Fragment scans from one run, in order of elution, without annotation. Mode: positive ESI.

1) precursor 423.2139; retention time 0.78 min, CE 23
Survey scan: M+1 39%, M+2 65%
423.2138 : 100, 335.3926 : 7, 258.1075 : 7, 255.2268 : 7, 165.8731 : 9, 109.8470 : 7, 108.9606 : 7, 101.8824 : 8

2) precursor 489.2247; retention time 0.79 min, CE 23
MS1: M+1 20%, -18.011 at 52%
489.2251 : 100, 321.7616 : 7, 299.0190 : 8, 268.8382 : 7, 263.1221 : 9, 150.8826 : 7, 98.9948 : 7, 89.0574 : 7, 77.0360 : 9

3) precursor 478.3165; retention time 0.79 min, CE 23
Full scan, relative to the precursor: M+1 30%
221.4510 : 100, 112.4121 : 98, 55.2704 : 84, 54.4592 : 92, 52.4121 : 92

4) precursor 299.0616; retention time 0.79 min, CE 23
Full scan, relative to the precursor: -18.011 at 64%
299.0623 : 100, 289.2636 : 79, 260.9006 : 92, 225.1273 : 94, 217.1795 : 86, 185.8417 : 85, 158.9013 : 91, 104.0542 : 86, 70.8855 : 81, 63.9374 : 89

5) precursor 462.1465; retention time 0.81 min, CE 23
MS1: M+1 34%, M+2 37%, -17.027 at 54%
432.4561 : 95, 161.9508 : 90, 139.0585 : 81, 121.5484 : 86, 69.7124 : 89, 59.2956 : 91, 55.7585 : 85, 50.4532 : 100

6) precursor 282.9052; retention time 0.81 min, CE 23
213.8855 : 90, 184.2273 : 100, 107.0093 : 93, 82.0961 : 91

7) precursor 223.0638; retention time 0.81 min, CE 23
223.0635 : 100, 193.1389 : 14, 158.9620 : 13, 146.9338 : 15, 143.8209 : 15, 115.0158 : 14, 97.0983 : 14

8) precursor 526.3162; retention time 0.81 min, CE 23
358.8622 : 88, 347.2078 : 91, 165.7934 : 89, 131.0147 : 83, 76.9597 : 100, 61.0548 : 94

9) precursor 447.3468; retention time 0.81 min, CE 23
445.4866 : 100, 237.8433 : 80, 166.1767 : 81, 156.9658 : 90, 98.0648 : 79, 83.0238 : 70, 78.9617 : 78

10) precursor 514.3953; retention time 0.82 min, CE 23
467.2505 : 100, 463.5304 : 85, 442.3041 : 86, 430.4457 : 79, 411.8029 : 99, 229.1411 : 85, 145.9687 : 78, 129.9874 : 81

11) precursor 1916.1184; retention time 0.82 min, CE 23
1795.3805 : 100, 720.1434 : 85, 698.6949 : 90, 328.8809 : 76, 319.7941 : 86, 315.9809 : 74, 310.3147 : 90, 249.4589 : 86, 162.0836 : 76, 161.0098 : 80, 150.0079 : 84

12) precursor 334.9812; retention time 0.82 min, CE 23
294.2851 : 58, 241.8038 : 54, 205.0230 : 77, 202.0656 : 100, 184.8708 : 53, 136.1486 : 55, 100.1041 : 47, 76.9685 : 63

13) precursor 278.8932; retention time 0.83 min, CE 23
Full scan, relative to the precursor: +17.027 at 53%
243.9671 : 99, 183.8454 : 95, 165.1225 : 100, 157.1685 : 87, 62.0603 : 89, 61.9797 : 87

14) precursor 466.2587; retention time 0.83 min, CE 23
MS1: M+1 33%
310.7797 : 79, 222.8311 : 81, 183.2101 : 100, 102.0970 : 82, 99.9880 : 87, 62.9418 : 81

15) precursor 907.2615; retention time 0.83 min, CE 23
606.3571 : 46, 429.0892 : 100, 165.9145 : 46, 119.0756 : 56

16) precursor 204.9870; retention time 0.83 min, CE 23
204.9868 : 100, 121.0231 : 10, 88.9783 : 18, 78.0750 : 11

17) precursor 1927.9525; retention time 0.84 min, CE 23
1643.8237 : 83, 1487.6520 : 100, 1380.6791 : 80, 1380.4493 : 94, 820.5788 : 68, 532.6848 : 83, 381.4893 : 64, 376.7202 : 75, 356.4376 : 72, 356.0756 : 65, 241.0078 : 76

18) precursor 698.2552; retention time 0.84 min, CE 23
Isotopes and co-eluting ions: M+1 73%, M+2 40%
336.9767 : 92, 272.7775 : 84, 176.8086 : 78, 174.0311 : 83, 152.1539 : 100, 143.8126 : 82, 116.8385 : 94, 107.9667 : 85

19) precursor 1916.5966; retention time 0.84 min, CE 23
460.9966 : 78, 431.6458 : 100, 372.5771 : 66, 356.6962 : 74

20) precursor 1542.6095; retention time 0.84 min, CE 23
1364.4388 : 92, 429.5470 : 98, 263.4262 : 93, 254.7062 : 99, 231.5133 : 90, 171.7614 : 100

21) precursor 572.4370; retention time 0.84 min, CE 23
551.8739 : 88, 346.0461 : 90, 298.6351 : 84, 295.6701 : 86, 212.6252 : 85, 210.6697 : 79, 143.5182 : 82, 140.1368 : 98, 101.4645 : 100, 93.7921 : 87

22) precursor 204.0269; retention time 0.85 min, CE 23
204.0267 : 100, 98.8547 : 12, 90.0392 : 13, 72.9144 : 10, 66.0472 : 12

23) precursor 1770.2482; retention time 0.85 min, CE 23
1728.9391 : 69, 939.2713 : 62, 624.9382 : 60, 574.1485 : 69, 552.4978 : 55, 321.5680 : 68, 292.1940 : 56, 202.0887 : 100, 194.7123 : 57

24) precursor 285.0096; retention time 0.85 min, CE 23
230.8279 : 95, 60.9114 : 100

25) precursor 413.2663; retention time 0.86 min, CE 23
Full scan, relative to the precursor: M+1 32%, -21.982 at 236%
413.2663 : 100, 252.5573 : 18, 108.9696 : 17, 101.7271 : 17, 92.4284 : 18, 59.1765 : 18

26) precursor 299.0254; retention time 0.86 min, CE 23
223.2728 : 98, 177.1841 : 92, 137.9466 : 86, 115.1094 : 100, 53.0362 : 91

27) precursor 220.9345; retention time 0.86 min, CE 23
184.0638 : 22, 136.1496 : 19, 134.9095 : 19, 90.9768 : 100, 88.0993 : 22, 66.9383 : 21

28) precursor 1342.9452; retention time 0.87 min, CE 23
885.3643 : 100, 774.2057 : 91, 637.5201 : 95, 463.1629 : 91, 168.0118 : 80

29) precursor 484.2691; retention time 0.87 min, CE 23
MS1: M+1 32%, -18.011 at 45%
484.2758 : 100, 433.8867 : 31, 375.0928 : 30, 147.8705 : 27, 74.9616 : 27, 74.0256 : 33

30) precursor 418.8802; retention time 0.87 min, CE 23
396.8682 : 86, 352.0127 : 100, 211.7701 : 88, 73.0966 : 90, 61.9576 : 82

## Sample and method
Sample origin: Homo sapiens
MS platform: Thermo Orbitrap Exploris 240
Preparation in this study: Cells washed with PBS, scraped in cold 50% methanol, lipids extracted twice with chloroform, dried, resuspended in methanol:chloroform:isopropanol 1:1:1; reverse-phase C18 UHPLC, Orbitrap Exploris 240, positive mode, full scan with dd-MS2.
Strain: HFF-hTERT fibroblasts
Treatment: mock infection
Material: cultured fibroblast cells
Time: 72 hours post infection
Dataset: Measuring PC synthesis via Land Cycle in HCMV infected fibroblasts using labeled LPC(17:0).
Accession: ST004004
